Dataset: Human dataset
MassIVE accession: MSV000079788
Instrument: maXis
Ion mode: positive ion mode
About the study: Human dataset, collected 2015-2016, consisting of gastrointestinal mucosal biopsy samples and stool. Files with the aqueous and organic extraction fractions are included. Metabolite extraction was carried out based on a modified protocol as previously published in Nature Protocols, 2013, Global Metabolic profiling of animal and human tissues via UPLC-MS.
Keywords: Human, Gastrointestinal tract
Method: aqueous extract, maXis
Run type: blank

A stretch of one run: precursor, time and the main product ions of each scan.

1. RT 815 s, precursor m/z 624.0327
622.0296 100
540.0057 15
477.9889 8
558.0150 7
393.9698 5
413.9761 4
475.9903 4
455.9847 3
624.0331 3
415.9702 3
541.0071 2

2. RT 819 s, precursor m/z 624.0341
622.0281 100
540.0055 19
477.9890 8
558.0135 7
393.9690 5
475.9912 5
413.9767 3
624.0321 3
331.9514 3
455.9842 2
541.0055 2
415.9736 2

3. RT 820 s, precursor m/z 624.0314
622.0288 100
540.0046 19
477.9880 6
558.0130 6
393.9699 5
624.0370 4
455.9861 4
475.9927 4
413.9753 4
331.9525 3
541.0081 3
289.9411 2
415.9709 2

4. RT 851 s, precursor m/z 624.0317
622.0288 100
540.0051 14
558.0157 8
477.9877 7
475.9961 5
393.9685 5
455.9894 4
624.0342 3
413.9768 3
289.9452 2
415.9717 2
541.0099 2

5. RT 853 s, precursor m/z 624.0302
622.0294 100
540.0063 17
477.9904 7
558.0142 5
413.9752 5
415.9728 3
475.9965 3
393.9714 3
624.0288 3
455.9907 3
331.9504 2
351.9566 2

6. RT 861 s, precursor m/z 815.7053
184.0759 100
633.5865 14
629.5611 13
631.5717 11
185.0775 10
630.5609 9
207.9999 5
632.5750 5
339.3041 4
363.2922 4
605.5599 4
628.5577 4
123.1180 3
812.5590 3

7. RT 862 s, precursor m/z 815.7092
184.0759 100
633.5860 15
629.5590 14
631.5714 13
208.0020 11
185.0791 8
815.7030 7
364.2937 6
138.0553 6
634.5859 5
605.5628 5
630.5513 4
109.1018 3
125.0004 3

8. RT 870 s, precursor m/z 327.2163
327.2181 100
325.2016 33
149.0215 15
215.8756 13
270.1429 13
238.8843 11
220.8776 10
210.8753 10
227.1309 10
113.9714 9
223.1968 9
176.9722 9
111.1100 8
171.1064 8

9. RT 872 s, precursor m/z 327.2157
327.2157 100
325.1973 28
285.2681 18
149.0151 13
310.3155 10
135.1066 10
220.8762 10
291.2456 10
239.1409 9
150.0186 9
153.9951 9
117.9539 9
309.1506 8
133.0330 8

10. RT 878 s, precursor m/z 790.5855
605.5705 100
606.5739 47
352.2969 13
607.5778 12
339.3021 11
184.0799 9
265.2608 9
341.3164 8
267.2753 7
109.1059 5
95.0902 5
247.2474 5
603.5524 5
123.1213 4

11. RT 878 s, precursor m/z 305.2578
201.1696 100
145.1063 76
173.1379 64
159.1209 57
287.2446 53
133.1058 50
175.1536 44
107.0899 44
202.1754 44
269.2331 41
131.0904 38
161.1378 38
229.1974 35
305.2559 34

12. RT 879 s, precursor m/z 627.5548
327.2396 100
301.1527 15
351.2665 13
624.0800 10
328.2393 10
305.2578 10
321.2549 9
203.1828 8
325.2272 8
340.3762 8
274.0904 7
264.2756 7
625.0698 7
153.0981 6

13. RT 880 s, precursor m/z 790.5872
605.5710 100
606.5738 50
607.5802 11
265.2619 9
352.2965 9
184.0798 9
267.2769 7
339.2996 6
341.3145 5
603.5533 5
109.1051 5
354.3116 5
247.2519 4
135.1210 4

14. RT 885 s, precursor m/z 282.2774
173.1315 100
107.0878 99
209.1258 91
199.1443 76
155.0813 72
150.0261 69
149.0243 68
121.1018 67
109.1021 66
210.8868 66
229.1474 64
147.1152 62
133.1042 62
163.1087 61

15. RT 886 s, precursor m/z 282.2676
171.0764 100
135.1136 81
155.0786 74
201.1200 72
177.1241 71
139.1084 67
210.8815 67
163.1412 66
169.0936 66
202.8722 64
171.1107 56
135.1445 55
257.2202 55
239.1026 53

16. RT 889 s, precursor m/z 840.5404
184.0656 100
655.5365 42
656.5445 21
577.4945 19
578.4986 19
659.5677 17
657.5499 14
653.5240 13
207.9893 13
339.2735 11
658.5514 9
264.2613 9
247.2381 8
605.5131 8

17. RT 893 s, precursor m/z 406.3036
184.0616 100
264.2502 58
265.2484 28
406.3019 17
360.3039 14
107.0816 14
257.0316 13
123.1144 13
361.3218 12
299.1439 12
389.3199 11
334.3249 11
124.9895 10
127.1431 10

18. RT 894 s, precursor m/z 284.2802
284.2805 100
149.1255 49
135.0719 47
282.2034 45
159.1080 44
147.1098 40
210.8699 37
121.0924 34
134.0889 31
199.1349 30
137.0896 27
161.0867 26
185.1233 26
269.2149 26

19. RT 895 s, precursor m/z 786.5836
605.5187 100
184.0636 28
606.5261 13
339.2703 13
603.5050 11
604.5106 8
352.2649 8
265.2390 6
267.2537 6
137.1283 5
421.2540 4
111.1119 4
341.2863 4
121.0945 4

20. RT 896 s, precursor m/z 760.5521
184.0643 100
577.4890 15
339.2714 14
185.0677 14
760.5561 11
367.3012 9
578.4929 8
137.1297 6
341.2890 6
265.2368 6
294.3002 6
620.5754 6
579.5057 6
313.2558 5

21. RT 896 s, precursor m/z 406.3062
184.0638 100
264.2567 58
265.2622 15
124.9930 14
157.0930 14
253.0296 11
137.1328 11
391.2068 10
165.1536 10
209.1190 10
167.0287 9
291.1172 9
266.1947 9
368.3795 9

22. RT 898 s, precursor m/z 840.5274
184.0637 100
655.5347 50
657.5516 38
656.5394 32
577.4947 27
339.2739 15
267.2526 13
659.5699 13
579.4883 12
124.1153 12
106.0677 11
342.2951 11
109.0941 11
340.2837 10

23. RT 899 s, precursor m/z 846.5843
184.0638 100
661.5870 66
662.5859 47
659.5707 42
660.5775 27
657.5560 19
185.0758 18
310.2999 13
93.0639 12
133.0877 12
165.1591 11
658.5771 11
95.0823 11
661.8011 10

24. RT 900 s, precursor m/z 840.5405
184.0651 100
655.5369 50
207.9869 37
577.4874 36
659.5637 28
657.5502 27
656.5423 22
339.2841 20
653.5273 15
578.4918 14
340.2788 12
185.0708 10
201.1663 10
341.2909 10

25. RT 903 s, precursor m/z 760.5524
184.0666 100
577.4894 26
578.5018 16
185.0697 10
339.2729 10
758.5392 10
135.1076 7
184.0996 6
620.5788 6
621.5430 5
136.1161 5
367.3068 5
619.5627 5
577.6097 5

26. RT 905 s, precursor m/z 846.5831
661.5831 100
184.0645 79
659.5646 71
662.5801 48
339.2734 28
605.5320 21
660.5762 18
663.6017 18
186.0762 17
265.2454 17
321.3088 17
109.0970 16
658.5499 15
397.3429 15

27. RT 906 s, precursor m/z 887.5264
283.0059 100
627.5062 95
341.2869 47
605.5315 30
184.0639 25
628.5091 24
629.5184 23
887.5192 20
885.5087 18
107.0832 17
284.0061 17
203.1750 15
267.2653 14
630.5213 13

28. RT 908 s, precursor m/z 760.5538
184.0645 100
577.4910 24
185.0676 17
339.2668 12
619.5720 7
760.5427 7
367.3025 7
578.4984 6
341.2828 6
340.2653 5
109.0998 5
619.5341 5
392.2747 5
758.5446 5

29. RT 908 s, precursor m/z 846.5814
661.5789 100
184.0635 89
660.5731 47
659.5651 41
662.5844 39
109.1004 16
339.2719 16
657.5550 16
410.3486 14
265.2399 12
661.6812 12
684.6333 12
664.5969 11
800.8763 11

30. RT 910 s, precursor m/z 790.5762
605.5623 100
606.5665 39
607.5692 11
184.0779 11
352.2915 9
265.2588 8
341.3096 8
603.5477 5
339.2965 5
267.2725 5
135.1196 5
95.0884 4
247.2449 4
354.3030 3
